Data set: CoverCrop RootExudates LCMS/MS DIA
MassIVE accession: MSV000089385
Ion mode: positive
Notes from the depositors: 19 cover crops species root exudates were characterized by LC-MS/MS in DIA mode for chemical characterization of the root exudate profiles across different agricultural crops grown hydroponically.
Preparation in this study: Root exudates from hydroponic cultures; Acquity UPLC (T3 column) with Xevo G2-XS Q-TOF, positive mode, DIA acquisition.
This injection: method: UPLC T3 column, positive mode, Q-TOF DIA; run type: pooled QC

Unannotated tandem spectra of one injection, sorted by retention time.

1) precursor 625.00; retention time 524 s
Mass  Abund
84.960  0.58
98.962  0.13
100.076  0.16
105.070  0.14
124.087  0.12
201.047  0.38
215.107  0.18
279.094  0.39
298.348  0.08
301.076  0.12
319.225  0.27
321.242  0.27
333.204  0.12
334.155  0.30
335.219  0.18
387.274  0.08
391.166  0.10
413.194  0.08
423.198  0.22
461.057  0.09
509.237  0.10
511.252  1.00
512.255  0.17
518.276  0.57
518.779  0.33
519.281  0.11
540.290  0.14
540.793  0.09

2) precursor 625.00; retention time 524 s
Mass  Abund
84.960  0.69
91.055  0.11
98.963  0.19
100.075  0.22
105.070  0.13
124.088  0.13
201.047  0.62
215.108  0.25
279.094  0.58
301.077  0.17
319.224  0.33
321.183  0.10
321.241  0.33
333.203  0.15
334.155  0.44
335.221  0.27
337.235  0.11
391.166  0.13
423.199  0.23
461.060  0.12
509.237  0.13
511.252  1.00
512.256  0.16
518.277  0.61
518.780  0.33
519.279  0.10
540.288  0.30
540.791  0.15

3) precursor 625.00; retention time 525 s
Mass  Abund
84.960  0.89
91.055  0.17
95.087  0.14
98.962  0.21
100.076  0.30
105.069  0.15
124.087  0.16
201.046  0.63
215.107  0.29
279.094  0.69
291.193  0.13
301.076  0.22
319.224  0.42
321.189  0.13
321.239  0.39
333.206  0.21
334.154  0.46
335.220  0.29
337.236  0.14
423.201  0.25
461.061  0.15
509.237  0.19
511.252  1.00
512.257  0.16
518.278  0.54
518.780  0.28
540.289  0.69
540.792  0.35

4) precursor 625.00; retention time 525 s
Mass  Abund
84.960  1.00
91.054  0.15
98.961  0.22
100.076  0.29
105.071  0.22
124.088  0.20
201.047  0.75
215.107  0.22
249.186  0.27
279.094  0.67
301.076  0.19
319.224  0.47
321.183  0.15
321.241  0.45
333.205  0.21
334.155  0.39
335.221  0.28
337.235  0.12
351.181  0.14
423.205  0.19
509.238  0.19
511.251  0.67
512.255  0.16
518.278  0.40
518.779  0.19
540.290  0.93
540.794  0.53
541.294  0.19

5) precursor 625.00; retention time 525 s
Mass  Abund
84.960  0.88
91.054  0.14
95.086  0.14
98.963  0.20
100.076  0.20
105.071  0.17
124.088  0.14
187.113  0.14
201.047  0.64
215.108  0.12
249.185  0.45
279.094  0.64
291.193  0.13
301.078  0.16
319.225  0.43
321.183  0.12
321.241  0.39
333.204  0.20
334.155  0.20
335.219  0.21
351.183  0.19
423.198  0.14
511.253  0.60
512.257  0.11
518.276  0.19
540.291  1.00
540.793  0.57
541.294  0.15

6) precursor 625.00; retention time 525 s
Mass  Abund
84.960  0.71
91.054  0.15
95.087  0.13
98.962  0.16
100.076  0.24
105.071  0.15
124.087  0.14
187.113  0.23
201.047  0.58
233.155  0.17
249.185  1.00
250.190  0.14
279.094  0.58
301.076  0.17
315.198  0.13
319.225  0.33
321.184  0.16
321.241  0.31
333.204  0.17
335.218  0.14
351.179  0.18
511.253  0.55
512.259  0.14
540.291  0.83
540.792  0.41
541.294  0.14
562.304  0.18
562.805  0.13

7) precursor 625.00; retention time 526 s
Mass  Abund
84.960  0.31
91.055  0.08
98.962  0.09
100.076  0.10
105.070  0.07
124.088  0.07
187.111  0.18
201.047  0.23
233.155  0.16
249.185  1.00
250.189  0.11
276.161  0.14
279.095  0.24
291.196  0.10
301.075  0.07
315.196  0.07
319.227  0.18
321.186  0.09
321.241  0.16
333.205  0.09
335.219  0.07
351.179  0.13
423.201  0.06
511.253  0.29
540.290  0.29
540.794  0.17
562.303  0.16
562.803  0.08

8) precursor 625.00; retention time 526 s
Mass  Abund
84.960  0.20
91.055  0.04
98.962  0.05
100.077  0.06
187.112  0.15
201.047  0.16
233.154  0.17
249.186  1.00
250.189  0.15
276.160  0.16
277.170  0.05
279.094  0.17
291.195  0.09
301.076  0.04
315.196  0.07
319.225  0.10
321.183  0.07
321.241  0.10
333.204  0.04
335.218  0.04
351.178  0.06
511.252  0.21
512.257  0.05
540.290  0.13
540.793  0.07
562.306  0.15
562.806  0.09
563.307  0.04

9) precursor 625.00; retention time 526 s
Mass  Abund
84.960  0.13
91.055  0.03
98.962  0.03
100.077  0.04
105.071  0.04
187.113  0.13
201.047  0.09
203.108  0.04
233.154  0.18
234.159  0.03
249.185  1.00
250.189  0.15
276.160  0.18
279.094  0.10
291.195  0.07
301.078  0.03
315.197  0.05
319.226  0.08
321.184  0.06
321.240  0.06
333.203  0.03
335.220  0.04
351.180  0.04
511.252  0.17
540.292  0.05
562.304  0.13
562.805  0.07
563.308  0.03

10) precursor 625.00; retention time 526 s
Mass  Abund
84.960  0.10
98.963  0.03
100.076  0.03
187.112  0.10
201.047  0.08
203.108  0.04
211.113  0.03
233.154  0.18
234.157  0.03
249.185  1.00
250.190  0.17
260.129  0.03
276.160  0.17
277.166  0.03
279.094  0.07
291.196  0.09
315.197  0.04
319.227  0.06
321.183  0.08
321.241  0.04
333.204  0.03
335.220  0.02
343.134  0.03
357.167  0.03
511.253  0.12
512.257  0.02
562.304  0.11
562.805  0.07

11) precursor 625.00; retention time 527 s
Mass  Abund
84.960  0.09
98.962  0.02
100.076  0.03
187.112  0.08
201.047  0.06
203.108  0.04
211.113  0.04
233.154  0.18
234.158  0.03
249.185  1.00
250.189  0.16
260.129  0.02
276.160  0.18
277.165  0.04
279.094  0.08
291.195  0.08
301.077  0.02
315.195  0.03
319.225  0.05
321.184  0.09
321.241  0.04
343.133  0.04
353.141  0.02
357.168  0.02
511.253  0.09
562.302  0.10
562.806  0.06
584.313  0.02

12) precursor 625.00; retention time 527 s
Mass  Abund
84.960  0.09
91.055  0.03
100.076  0.03
187.113  0.06
201.047  0.07
203.107  0.04
211.113  0.05
233.154  0.18
234.158  0.02
249.186  1.00
250.189  0.18
260.129  0.03
269.192  0.04
276.160  0.17
277.163  0.03
279.094  0.08
291.195  0.09
315.195  0.03
319.225  0.05
321.184  0.11
321.239  0.03
337.117  0.03
343.133  0.06
509.237  0.02
511.253  0.06
562.303  0.07
562.807  0.05
584.317  0.04

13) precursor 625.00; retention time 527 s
Mass  Abund
84.960  0.10
100.076  0.03
187.112  0.05
201.047  0.07
203.107  0.03
211.113  0.08
233.154  0.18
234.158  0.03
249.185  1.00
250.189  0.15
269.191  0.09
276.161  0.17
277.164  0.04
279.094  0.09
291.196  0.08
301.078  0.03
319.225  0.07
321.183  0.17
321.240  0.04
322.188  0.03
337.115  0.03
337.177  0.05
343.132  0.08
511.251  0.05
562.304  0.06
562.804  0.03
584.318  0.07
584.817  0.04

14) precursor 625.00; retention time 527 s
Mass  Abund
84.960  0.13
100.077  0.04
201.047  0.13
211.113  0.09
233.154  0.19
249.185  1.00
250.189  0.16
269.191  0.25
270.193  0.04
276.160  0.17
277.165  0.04
279.094  0.11
291.196  0.09
297.185  0.04
301.076  0.04
319.225  0.09
321.183  0.23
321.241  0.06
337.115  0.05
337.179  0.12
343.132  0.12
343.246  0.04
509.236  0.04
511.253  0.06
562.304  0.06
562.805  0.04
584.316  0.13
584.818  0.07

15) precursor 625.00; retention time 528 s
Mass  Abund
84.960  0.22
98.962  0.06
100.076  0.07
201.047  0.26
211.113  0.09
233.154  0.09
249.185  0.57
250.189  0.09
269.191  1.00
270.194  0.15
276.161  0.08
279.094  0.25
285.186  0.08
291.195  0.06
297.185  0.20
301.077  0.08
319.224  0.13
321.183  0.27
321.240  0.09
337.116  0.10
337.177  0.42
338.182  0.07
343.132  0.23
343.245  0.08
393.179  0.14
511.252  0.10
584.318  0.19
584.818  0.12

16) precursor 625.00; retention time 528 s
Mass  Abund
84.960  0.19
100.076  0.05
150.055  0.11
173.098  0.07
201.047  0.15
211.112  0.07
249.185  0.25
269.190  1.00
270.194  0.18
279.095  0.15
285.185  0.07
297.185  0.23
313.179  0.06
319.225  0.13
321.184  0.19
321.240  0.08
337.115  0.08
337.178  0.48
338.182  0.08
343.132  0.20
343.245  0.07
351.133  0.07
359.161  0.06
393.179  0.29
511.253  0.13
584.315  0.15
584.820  0.09
606.329  0.10

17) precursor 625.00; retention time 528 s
Mass  Abund
84.960  0.19
100.076  0.06
106.066  0.08
150.055  0.18
201.047  0.16
211.113  0.06
249.186  0.12
269.191  1.00
270.194  0.16
279.094  0.16
285.185  0.08
297.185  0.22
319.225  0.15
321.184  0.12
321.240  0.08
337.115  0.06
337.178  0.49
338.182  0.07
343.132  0.17
343.245  0.06
351.132  0.14
393.179  0.53
394.183  0.11
511.252  0.15
584.314  0.08
584.818  0.06
606.329  0.11
606.832  0.07

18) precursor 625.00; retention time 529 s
Mass  Abund
84.960  0.22
98.962  0.06
100.076  0.07
106.066  0.14
150.055  0.33
201.046  0.20
269.190  1.00
270.194  0.17
279.094  0.22
285.186  0.10
287.103  0.07
297.186  0.22
313.181  0.07
319.225  0.20
321.184  0.08
321.240  0.08
337.116  0.07
337.178  0.49
338.183  0.08
343.132  0.16
351.132  0.28
359.160  0.06
393.179  0.94
394.183  0.18
511.253  0.23
584.313  0.07
606.330  0.18
606.833  0.11

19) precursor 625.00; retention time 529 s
Mass  Abund
84.960  0.22
100.076  0.06
106.066  0.17
150.055  0.34
201.048  0.16
269.191  0.67
270.194  0.12
279.094  0.15
285.185  0.06
287.103  0.07
297.185  0.15
313.181  0.05
319.226  0.18
321.240  0.08
327.160  0.05
335.220  0.05
337.116  0.05
337.178  0.30
338.184  0.05
343.132  0.13
351.133  0.28
351.181  0.05
393.179  1.00
394.183  0.21
509.237  0.06
511.252  0.27
606.330  0.15
606.832  0.10

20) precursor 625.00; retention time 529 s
Mass  Abund
84.960  0.19
98.962  0.05
100.076  0.05
106.066  0.16
150.055  0.34
201.047  0.16
269.191  0.40
270.195  0.06
279.094  0.17
285.186  0.04
287.103  0.06
297.185  0.08
301.075  0.04
319.225  0.16
321.241  0.07
327.159  0.08
333.203  0.05
337.178  0.19
343.132  0.08
351.132  0.27
352.135  0.05
393.179  1.00
394.183  0.21
509.235  0.06
511.251  0.28
583.300  0.04
606.331  0.10
606.829  0.06

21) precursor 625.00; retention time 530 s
Mass  Abund
84.960  0.20
98.962  0.06
100.077  0.07
106.065  0.15
119.086  0.06
150.055  0.36
201.047  0.17
213.129  0.05
269.191  0.27
279.094  0.20
287.104  0.07
297.186  0.07
301.076  0.05
319.226  0.20
321.240  0.08
327.158  0.15
333.205  0.05
337.177  0.13
343.133  0.07
351.132  0.26
352.137  0.05
393.179  1.00
394.183  0.20
509.235  0.06
511.252  0.40
512.256  0.08
606.330  0.08
606.831  0.05

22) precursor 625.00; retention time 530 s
Mass  Abund
84.960  0.29
91.056  0.06
98.962  0.08
100.076  0.09
106.066  0.16
119.086  0.08
128.062  0.06
143.086  0.09
150.055  0.33
201.047  0.25
269.192  0.18
279.094  0.27
301.076  0.08
319.225  0.28
321.241  0.13
327.158  0.27
333.205  0.06
335.219  0.06
337.178  0.09
343.132  0.08
351.132  0.26
393.179  1.00
394.182  0.22
469.259  0.07
509.237  0.09
511.252  0.58
512.257  0.12
606.329  0.08

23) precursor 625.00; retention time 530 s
Mass  Abund
84.960  0.46
98.962  0.12
100.075  0.13
106.066  0.13
119.086  0.15
124.087  0.08
128.063  0.10
143.086  0.15
150.056  0.29
201.047  0.34
213.128  0.09
269.192  0.12
279.094  0.39
301.076  0.10
319.224  0.41
321.240  0.18
327.157  0.46
333.204  0.10
335.220  0.09
343.132  0.08
351.133  0.24
393.179  1.00
394.182  0.17
469.257  0.14
509.237  0.13
511.252  0.91
512.257  0.18
583.300  0.09

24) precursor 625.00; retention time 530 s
Mass  Abund
84.960  0.53
91.055  0.11
95.086  0.11
98.962  0.12
100.076  0.16
119.086  0.12
124.088  0.10
128.062  0.13
143.084  0.12
150.057  0.23
201.047  0.38
213.130  0.14
279.094  0.41
301.076  0.16
319.225  0.50
321.240  0.25
327.157  0.56
333.204  0.12
335.220  0.12
351.133  0.17
393.179  0.67
394.182  0.14
469.257  0.19
469.418  0.09
509.233  0.10
511.252  1.00
512.257  0.22
583.299  0.10

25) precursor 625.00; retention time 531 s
Mass  Abund
84.960  0.61
91.054  0.11
95.086  0.11
98.961  0.16
100.077  0.21
119.086  0.12
124.087  0.12
128.063  0.10
143.087  0.18
150.055  0.10
201.047  0.47
213.129  0.14
279.094  0.47
291.194  0.10
301.076  0.15
319.225  0.57
321.241  0.32
327.157  0.63
328.161  0.12
333.204  0.14
335.218  0.12
393.180  0.39
469.258  0.25
469.414  0.12
509.237  0.10
511.252  1.00
512.256  0.20
583.296  0.10

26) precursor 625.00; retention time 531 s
Mass  Abund
84.960  0.65
91.055  0.13
95.087  0.09
98.962  0.19
100.076  0.26
105.069  0.09
119.086  0.09
124.088  0.12
128.062  0.13
143.086  0.16
201.047  0.50
213.128  0.12
279.094  0.50
301.078  0.14
319.225  0.54
320.231  0.09
321.241  0.33
327.157  0.61
333.204  0.16
335.219  0.16
337.238  0.11
393.179  0.14
469.258  0.19
469.416  0.11
509.237  0.09
511.252  1.00
512.256  0.20
583.302  0.11

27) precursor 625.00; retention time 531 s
Mass  Abund
84.960  0.80
91.054  0.10
95.085  0.12
98.962  0.20
100.076  0.23
124.087  0.14
128.061  0.11
143.086  0.14
201.047  0.59
213.127  0.12
229.142  0.12
279.094  0.55
280.098  0.11
301.077  0.18
319.225  0.67
320.229  0.10
321.240  0.35
327.157  0.52
328.319  0.10
333.205  0.18
335.219  0.15
337.236  0.09
387.271  0.14
393.180  0.10
469.256  0.14
469.419  0.13
511.251  1.00
512.257  0.19

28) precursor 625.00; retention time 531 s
Mass  Abund
81.072  0.11
84.960  0.84
91.054  0.12
95.085  0.10
98.962  0.21
100.076  0.29
107.086  0.09
109.101  0.09
128.062  0.12
143.086  0.10
201.047  0.56
229.141  0.08
279.095  0.56
291.194  0.09
301.077  0.15
319.225  0.56
320.229  0.09
321.240  0.39
327.157  0.44
328.163  0.09
333.203  0.16
335.221  0.16
387.274  0.24
469.258  0.10
469.415  0.10
511.252  1.00
512.257  0.19
583.304  0.09

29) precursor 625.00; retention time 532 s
Mass  Abund
84.960  0.66
91.055  0.11
95.087  0.11
98.962  0.17
100.076  0.27
105.071  0.09
124.088  0.12
128.062  0.09
143.086  0.09
201.047  0.48
229.141  0.11
250.218  0.08
262.217  0.07
279.094  0.55
291.193  0.10
301.075  0.18
319.225  0.57
320.229  0.08
321.240  0.40
327.156  0.48
333.204  0.17
335.221  0.17
337.237  0.09
387.271  0.33
437.210  0.08
509.241  0.10
511.252  1.00
512.257  0.21

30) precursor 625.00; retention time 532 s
Mass  Abund
84.960  0.57
91.054  0.07
95.087  0.09
98.962  0.13
100.076  0.20
109.102  0.07
119.085  0.06
124.088  0.09
201.046  0.42
229.143  0.08
250.218  0.06
279.094  0.44
280.098  0.08
291.192  0.08
301.076  0.13
319.224  0.43
320.229  0.07
321.240  0.31
327.157  0.46
328.160  0.07
333.204  0.12
335.220  0.13
387.272  0.28
437.215  0.15
509.235  0.08
511.252  1.00
512.256  0.22
583.307  0.08

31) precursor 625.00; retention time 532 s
Mass  Abund
81.070  0.07
84.960  0.48
91.054  0.10
95.087  0.07
98.962  0.14
100.076  0.17
124.087  0.07
128.062  0.07
143.086  0.07
201.047  0.39
229.140  0.08
279.094  0.36
280.098  0.07
301.077  0.14
319.224  0.46
320.228  0.08
321.241  0.27
322.244  0.07
327.157  0.61
328.161  0.08
333.204  0.10
335.217  0.10
337.237  0.07
387.272  0.30
437.214  0.22
509.241  0.09
511.251  1.00
512.254  0.19

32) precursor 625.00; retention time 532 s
Mass  Abund
84.960  0.47
91.055  0.09
93.071  0.07
95.087  0.08
98.962  0.13
100.076  0.15
124.088  0.09
128.062  0.11
143.086  0.08
201.046  0.36
279.093  0.39
280.100  0.07
301.077  0.10
319.226  0.43
320.232  0.07
321.240  0.25
327.158  0.76
328.162  0.11
333.148  0.06
333.203  0.11
335.222  0.13
337.236  0.06
351.183  0.06
387.273  0.23
437.216  0.26
509.238  0.07
511.251  1.00
512.255  0.19

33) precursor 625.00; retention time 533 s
Mass  Abund
84.960  0.47
91.054  0.09
95.086  0.08
98.963  0.14
100.076  0.14
124.088  0.09
128.062  0.14
143.086  0.12
201.046  0.33
229.139  0.07
276.267  0.08
279.094  0.39
280.099  0.07
283.264  0.07
301.076  0.12
319.225  0.46
321.240  0.28
327.157  0.90
328.161  0.15
333.146  0.09
333.203  0.10
335.218  0.10
337.235  0.08
387.273  0.19
437.216  0.36
509.237  0.08
511.252  1.00
512.256  0.21

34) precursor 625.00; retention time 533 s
Mass  Abund
84.960  0.52
91.054  0.09
95.086  0.08
98.962  0.14
100.076  0.17
124.088  0.09
128.062  0.14
143.086  0.11
201.047  0.34
263.165  0.07
276.270  0.10
279.094  0.34
283.264  0.29
301.076  0.11
319.224  0.44
320.229  0.08
321.240  0.26
327.158  1.00
328.161  0.14
333.147  0.12
333.205  0.11
335.216  0.10
351.183  0.07
387.271  0.14
437.216  0.44
438.221  0.08
511.251  0.88
512.257  0.19

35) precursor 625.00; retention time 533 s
Mass  Abund
84.960  0.49
91.054  0.10
95.087  0.07
98.962  0.12
100.076  0.14
115.055  0.06
124.087  0.09
128.062  0.15
143.086  0.09
201.047  0.34
276.269  0.11
279.093  0.32
283.263  0.85
284.266  0.15
301.077  0.10
319.225  0.42
321.241  0.22
327.156  1.00
328.161  0.18
333.148  0.14
333.202  0.09
335.217  0.09
387.271  0.08
402.359  0.17
437.214  0.40
438.220  0.09
511.252  0.74
512.254  0.13

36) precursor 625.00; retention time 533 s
Mass  Abund
84.960  0.26
91.055  0.05
95.086  0.05
98.962  0.07
100.077  0.08
115.055  0.05
124.088  0.05
128.063  0.09
143.086  0.05
201.047  0.17
276.269  0.05
279.094  0.19
283.263  1.00
284.267  0.19
301.076  0.07
319.224  0.22
321.240  0.13
327.157  0.57
328.160  0.09
333.148  0.07
333.205  0.05
335.218  0.04
367.152  0.04
402.358  0.20
403.364  0.04
437.215  0.23
511.252  0.32
512.257  0.06

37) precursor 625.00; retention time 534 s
Mass  Abund
84.960  0.16
91.054  0.03
98.962  0.04
100.077  0.05
115.054  0.03
124.087  0.02
128.063  0.04
201.047  0.12
276.269  0.03
279.094  0.12
283.263  1.00
284.267  0.18
301.076  0.03
319.225  0.17
320.231  0.02
321.240  0.08
327.157  0.30
328.161  0.05
333.147  0.04
333.205  0.03
335.220  0.03
367.154  0.04
402.358  0.22
403.361  0.04
437.214  0.12
438.222  0.02
511.251  0.18
512.259  0.04

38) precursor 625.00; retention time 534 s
Mass  Abund
84.960  0.12
98.962  0.03
100.076  0.04
128.062  0.03
201.047  0.09
279.094  0.09
283.263  1.00
284.267  0.18
301.077  0.03
319.225  0.12
321.240  0.06
327.157  0.20
328.160  0.03
367.152  0.05
402.358  0.24
403.362  0.04
437.216  0.08
511.252  0.15
512.258  0.03

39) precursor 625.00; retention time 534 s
Mass  Abund
84.960  0.12
98.961  0.02
100.076  0.03
124.087  0.02
128.063  0.03
201.047  0.09
279.095  0.09
283.264  1.00
284.267  0.17
301.077  0.02
319.224  0.11
320.230  0.02
321.240  0.06
327.157  0.16
328.159  0.02
333.203  0.02
367.153  0.05
402.358  0.24
403.362  0.05
437.215  0.06
511.253  0.15
512.257  0.03

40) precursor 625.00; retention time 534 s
Mass  Abund
84.960  0.12
95.087  0.03
98.962  0.03
100.077  0.05
124.087  0.02
128.061  0.02
199.115  0.02
201.046  0.09
279.094  0.12
280.097  0.02
283.263  1.00
284.267  0.18
294.187  0.02
299.165  0.02
301.075  0.03
319.225  0.14
321.241  0.06
327.157  0.15
328.161  0.02
333.203  0.03
335.218  0.02
361.135  0.02
367.152  0.06
402.358  0.21
403.363  0.05
437.215  0.06
511.252  0.17
512.254  0.03

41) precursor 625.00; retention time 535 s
Mass  Abund
84.960  0.20
91.055  0.03
95.085  0.03
98.962  0.05
100.075  0.06
124.087  0.04
201.048  0.17
229.143  0.03
270.316  0.05
279.094  0.16
283.264  1.00
284.267  0.18
299.167  0.05
301.078  0.04
319.225  0.20
320.230  0.04
321.240  0.11
327.157  0.15
333.204  0.04
335.218  0.04
361.135  0.04
367.154  0.10
402.359  0.24
403.363  0.05
431.299  0.05
437.217  0.07
511.252  0.26
512.256  0.05

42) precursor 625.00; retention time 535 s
Mass  Abund
84.960  0.28
91.054  0.05
95.086  0.05
98.962  0.07
100.078  0.10
124.087  0.04
201.047  0.21
270.317  0.15
279.094  0.23
283.264  1.00
284.267  0.17
294.185  0.05
299.164  0.07
301.077  0.06
319.225  0.31
320.228  0.04
321.241  0.15
327.158  0.14
333.204  0.05
335.219  0.05
337.234  0.05
361.136  0.06
367.153  0.18
402.359  0.20
431.299  0.12
437.216  0.08
511.252  0.39
512.256  0.09

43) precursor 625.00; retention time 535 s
Mass  Abund
84.960  0.55
91.055  0.10
95.086  0.09
98.962  0.17
100.077  0.18
124.088  0.10
201.046  0.46
270.317  0.42
279.094  0.50
283.263  1.00
284.266  0.14
294.185  0.08
299.164  0.14
301.075  0.14
319.225  0.54
321.240  0.28
327.077  0.13
327.158  0.13
333.205  0.11
335.219  0.10
337.238  0.09
361.137  0.09
367.154  0.29
402.359  0.21
431.298  0.24
437.215  0.17
511.252  0.67
512.257  0.12

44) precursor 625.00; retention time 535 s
Mass  Abund
84.960  0.92
91.055  0.22
93.072  0.12
95.086  0.13
98.962  0.25
100.076  0.30
124.087  0.20
201.047  0.67
229.141  0.14
270.316  0.83
279.094  0.79
283.264  0.75
299.167  0.24
301.077  0.18
309.185  0.12
319.224  0.90
320.232  0.17
321.240  0.43
327.079  0.26
333.206  0.21
335.216  0.15
337.238  0.14
367.154  0.38
402.362  0.20
431.298  0.44
437.213  0.17
511.252  1.00
512.258  0.20

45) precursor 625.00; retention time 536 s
Mass  Abund
84.960  0.92
95.084  0.12
98.962  0.28
100.076  0.28
107.086  0.12
124.087  0.16
201.047  0.83
229.141  0.16
270.316  0.87
279.093  0.71
280.098  0.12
283.265  0.39
299.166  0.18
301.076  0.22
309.182  0.14
319.225  1.00
320.226  0.14
321.241  0.55
327.079  0.41
333.204  0.15
335.221  0.17
337.179  0.13
337.232  0.12
367.156  0.32
431.298  0.45
437.216  0.16
511.252  0.90
512.258  0.22

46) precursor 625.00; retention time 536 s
Mass  Abund
84.960  1.00
91.055  0.17
95.085  0.17
98.962  0.28
100.075  0.29
124.087  0.16
201.048  0.69
229.143  0.12
270.316  0.80
271.320  0.12
279.094  0.96
283.264  0.28
301.077  0.26
319.224  0.99
320.229  0.15
321.240  0.51
327.079  0.49
333.205  0.18
335.220  0.16
337.177  0.31
337.235  0.15
367.155  0.31
431.299  0.33
437.216  0.19
439.234  0.14
511.252  0.90
512.257  0.16
597.289  0.13

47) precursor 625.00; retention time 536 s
Mass  Abund
84.960  0.98
91.054  0.15
95.086  0.15
98.962  0.25
100.076  0.33
105.070  0.13
124.087  0.16
201.046  0.64
229.143  0.17
244.171  0.13
270.316  0.64
279.094  0.76
283.262  0.18
301.075  0.17
319.167  0.18
319.225  1.00
320.229  0.14
321.240  0.43
327.079  0.42
333.204  0.18
335.219  0.16
337.178  0.71
337.235  0.18
367.154  0.15
431.298  0.25
437.214  0.13
511.252  0.74
512.258  0.16

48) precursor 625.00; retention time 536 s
Mass  Abund
81.071  0.09
84.960  0.65
91.055  0.15
95.086  0.11
98.962  0.19
100.076  0.23
124.087  0.09
201.047  0.50
229.145  0.10
270.316  0.29
279.094  0.51
283.266  0.08
301.076  0.12
319.168  0.14
319.225  0.65
320.229  0.10
321.239  0.30
327.079  0.23
333.203  0.12
337.178  1.00
337.235  0.10
338.182  0.17
343.230  0.10
431.299  0.11
437.214  0.09
439.234  0.11
511.253  0.53
512.257  0.09

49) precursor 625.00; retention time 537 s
Mass  Abund
84.960  0.27
91.055  0.06
95.085  0.05
98.962  0.08
100.077  0.10
124.087  0.05
201.046  0.22
229.145  0.07
244.170  0.05
270.315  0.11
279.095  0.24
283.265  0.05
285.185  0.07
301.075  0.06
319.166  0.13
319.225  0.31
320.230  0.06
321.240  0.13
327.079  0.06
333.204  0.05
335.215  0.05
337.178  1.00
337.232  0.05
338.181  0.17
437.214  0.06
439.231  0.07
511.252  0.20
597.290  0.05

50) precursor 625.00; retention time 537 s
Mass  Abund
84.960  0.15
91.055  0.04
95.085  0.03
98.962  0.04
100.076  0.05
124.087  0.03
189.092  0.05
201.047  0.14
229.124  0.03
270.316  0.05
279.094  0.14
283.265  0.03
285.187  0.07
301.076  0.04
319.167  0.08
319.225  0.17
320.229  0.03
321.240  0.08
327.079  0.03
333.207  0.04
335.216  0.03
337.178  1.00
338.181  0.19
339.186  0.03
437.216  0.03
439.232  0.09
511.252  0.10
597.294  0.03

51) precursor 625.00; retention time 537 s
Mass  Abund
84.960  0.10
91.055  0.03
98.962  0.03
100.076  0.04
189.091  0.05
201.047  0.07
279.093  0.08
285.186  0.07
301.076  0.03
319.166  0.05
319.224  0.12
321.239  0.05
337.178  1.00
337.234  0.02
338.181  0.21
339.188  0.03
439.230  0.10
440.237  0.02
511.253  0.06
597.288  0.02
